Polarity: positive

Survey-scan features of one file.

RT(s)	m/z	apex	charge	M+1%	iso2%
16	265.146	5.2e4	1	11	38
16	295.123	4.3e4	-	-	-
16	203.225	5.1e5	1	9	-
16	129.139	1.2e5	1	6	-
16	112.113	6.9e4	1	6	-
18	245.237	3.0e5	1	12	1
18	110.008	2.9e5	1	12	12
18	128.021	2.0e5	-	-	-
18	242.002	1.7e5	1	25	-
18	123.040	6.3e4	1	15	13
18	260.010	5.5e4	-	-	-
18	151.036	3.5e4	1	16	13
19	130.087	1.3e5	1	5	-
19	304.897	4.1e4	-	-	-
20	223.026	1.2e5	-	-	-
20	320.872	6.7e4	-	-	-
20	207.051	6.6e4	-	-	-
20	359.003	4.9e4	-	-	-
20	336.845	4.1e4	-	-	-
20	188.176	3.5e4	-	-	-
20	274.877	2.7e5	-	-	-
20	206.886	1.9e5	-	-	-
20	122.924	1.8e5	-	-	-
20	494.816	1.3e5	1	5	24
20	478.840	1.0e5	-	-	-
20	190.913	9.6e4	-	-	-
20	410.853	9.2e4	1	4	18
20	290.850	9.1e4	-	-	-
20	426.828	8.9e4	-	-	-
20	510.789	8.2e4	-	-	-
20	562.804	4.7e4	-	-	-
20	394.878	3.9e4	-	-	-
20	208.886	3.7e4	-	-	-
20	462.866	3.5e4	-	-	-
20	251.032	8.2e4	-	-	-
20	235.059	5.3e4	-	-	-
21	201.936	1.3e5	-	-	-
21	239.921	5.8e4	-	-	-
21	255.896	4.3e4	-	-	-
21	296.069	2.7e5	1	7	-
21	104.108	8.1e5	1	4	-
21	175.119	4.1e5	1	6	-
21	203.054	1.8e5	1	5	-
21	222.031	1.7e5	-	-	-
21	206.056	5.4e4	-	-	-
21	348.936	4.4e4	1	7	19
22	184.074	1.3e6	1	4	-
22	258.113	4.0e5	-	-	-
22	130.050	1.3e5	1	4	-
22	298.995	3.5e4	-	-	-
22	162.114	9.4e5	1	6	-
22	381.082	4.6e5	1	9	6
22	489.118	5.7e4	1	14	3
22	148.060	4.1e4	1	5	-
22	283.020	3.7e4	-	-	-
22	365.107	3.1e5	1	11	-
22	98.985	1.9e5	-	-	-
22	118.086	1.7e5	1	4	-
22	543.139	9.6e5	1	12	7
22	527.164	8.1e5	1	12	2
22	288.249	3.8e5	1	6	-
22	287.419	1.5e5	1	25	-
22	171.150	1.1e5	1	8	-
22	287.554	5.6e4	-	-	-
22	543.378	4.0e4	-	-	-
22	527.399	3.6e4	-	-	-
23	132.079	1.7e6	1	4	-
23	427.099	2.0e5	1	12	8
23	90.055	7.4e4	1	3	-
23	465.056	7.3e4	1	13	-
23	348.072	4.8e4	1	8	-
23	146.117	3.6e4	-	-	-
23	332.097	3.6e4	1	10	-
23	705.194	3.0e5	1	19	10
23	689.220	3.0e5	1	17	4
23	116.071	3.6e4	1	5	-
23	144.104	1.4e5	-	-	-
23	134.118	7.8e4	1	6	-
23	274.093	3.6e4	1	11	-
24	160.135	9.9e4	-	-	-
25	204.126	1.1e6	1	7	1
26	177.957	1.0e5	-	-	-
31	84.960	8.6e5	-	-	-
32	515.145	6.8e4	2	33	-
33	124.039	5.3e4	-	-	-
33	203.139	4.9e4	-	-	-
33	596.171	4.9e4	2	45	-
33	219.020	1.3e5	1	6	-
33	174.992	1.3e5	1	4	-
34	169.034	1.0e5	-	-	-
34	204.123	9.0e5	1	7	1
34	123.056	1.2e6	1	4	-
35	133.032	6.1e4	-	-	-
36	137.047	2.7e6	1	7	-
36	119.035	5.2e4	-	-	-
36	137.320	4.2e4	-	-	-
36	159.027	1.2e5	1	5	-
36	220.999	8.8e4	-	-	-
41	236.995	3.6e4	-	-	-
41	153.041	5.4e5	-	-	-
41	348.069	4.4e4	1	10	2
45	248.149	4.5e4	1	10	-
45	202.180	1.4e5	1	10	-
50	261.057	3.8e4	1	8	-
50	329.027	1.1e5	1	11	-
50	113.034	4.5e4	-	-	-
51	267.059	1.9e5	1	7	1
52	136.076	1.3e5	-	-	-
52	165.054	9.5e4	1	9	-
52	182.081	8.6e4	1	8	-
52	123.044	5.4e4	1	7	-
52	119.048	4.1e4	1	8	-
52	147.044	3.9e4	1	9	-
60	132.102	3.6e4	1	7	-
61	216.056	3.6e4	-	-	-
61	214.920	9.5e5	1	0	-
61	84.960	8.7e5	-	-	-
63	613.159	5.2e4	1	21	10
63	307.084	3.2e5	2	21	-
63	326.057	9.4e4	2	22	-
75	268.103	2.3e5	1	9	1
75	136.062	6.7e4	1	5	-
88	152.056	1.0e5	1	5	-
89	353.041	8.4e4	1	11	-
89	559.392	4.9e4	1	3	-
89	137.047	1.7e6	1	4	-
89	559.150	1.0e6	1	17	3
89	291.070	5.4e5	1	9	1
89	220.999	6.0e4	-	-	-
89	307.045	1.3e5	1	9	6
91	214.920	9.0e5	-	-	-
91	84.960	8.5e5	1	1	-
91	238.886	1.0e5	-	-	-
91	298.045	9.6e4	-	-	-
91	232.930	9.5e4	-	-	-
91	599.089	5.4e4	-	-	-
91	316.055	3.5e4	-	-	-
100	173.078	8.3e4	1	6	1
103	214.089	6.2e4	-	-	-
104	143.996	1.1e5	1	3	-
113	152.056	4.6e4	-	-	-
114	120.082	1.8e6	1	7	-
114	166.086	2.9e5	1	8	-
114	103.055	2.3e5	1	6	-
116	320.096	1.6e5	1	10	1
118	250.093	3.5e4	1	11	-
118	488.235	1.2e5	1	16	3
121	214.920	8.5e5	-	-	-
121	84.960	8.0e5	-	-	-
121	344.879	1.5e5	-	-	-
121	232.930	9.1e4	-	-	-
121	298.045	6.8e4	1	14	-
123	472.241	3.6e4	1	19	-
127	217.104	7.9e5	1	6	1
128	230.141	9.3e4	1	11	-
128	384.116	5.1e4	1	12	2
130	232.154	8.9e4	-	-	-
133	232.154	4.0e5	1	9	1
133	297.168	3.4e4	2	33	-
134	365.213	3.8e4	2	37	-
135	302.195	5.2e4	1	14	-
138	261.130	1.1e5	1	9	-
138	298.097	7.2e4	1	12	4
140	485.359	7.5e4	1	22	4
140	243.184	5.4e4	2	24	-
140	188.071	8.6e5	1	8	1
140	146.060	1.2e5	1	7	-
140	118.064	5.7e4	1	7	-
146	305.155	6.2e4	1	10	-
151	214.920	1.0e6	-	-	-
151	84.960	8.8e5	-	-	-
151	186.925	1.9e5	-	-	-
151	232.930	1.1e5	-	-	-
152	510.585	1.2e5	3	80	-
153	195.088	4.5e4	-	-	-
153	349.184	5.4e4	1	13	-
156	246.170	4.5e4	1	12	-
156	660.775	1.1e5	-	-	-
156	709.937	1.0e5	-	-	-
156	770.736	8.5e4	1	4	-
156	710.220	7.4e4	-	-	-
156	660.628	7.3e4	1	4	-
156	770.568	6.9e4	3	103	-
156	709.795	6.9e4	1	6	7
156	661.059	6.4e4	-	-	-
156	771.067	5.4e4	-	-	-
156	827.923	4.3e4	3	135	-
156	710.362	4.3e4	-	-	-
156	578.302	4.3e4	-	-	-
156	828.421	4.1e4	-	-	-
156	578.430	3.9e4	-	-	-
156	679.067	3.6e4	-	-	-
157	710.078	1.1e5	-	-	-
157	660.922	7.9e4	-	-	-
157	828.091	5.9e4	1	5	4
157	316.212	3.3e5	1	12	1
160	393.208	3.5e4	1	15	-
162	759.171	7.8e4	1	2	-
162	777.885	7.1e4	2	48	-
162	759.373	4.8e4	-	-	-
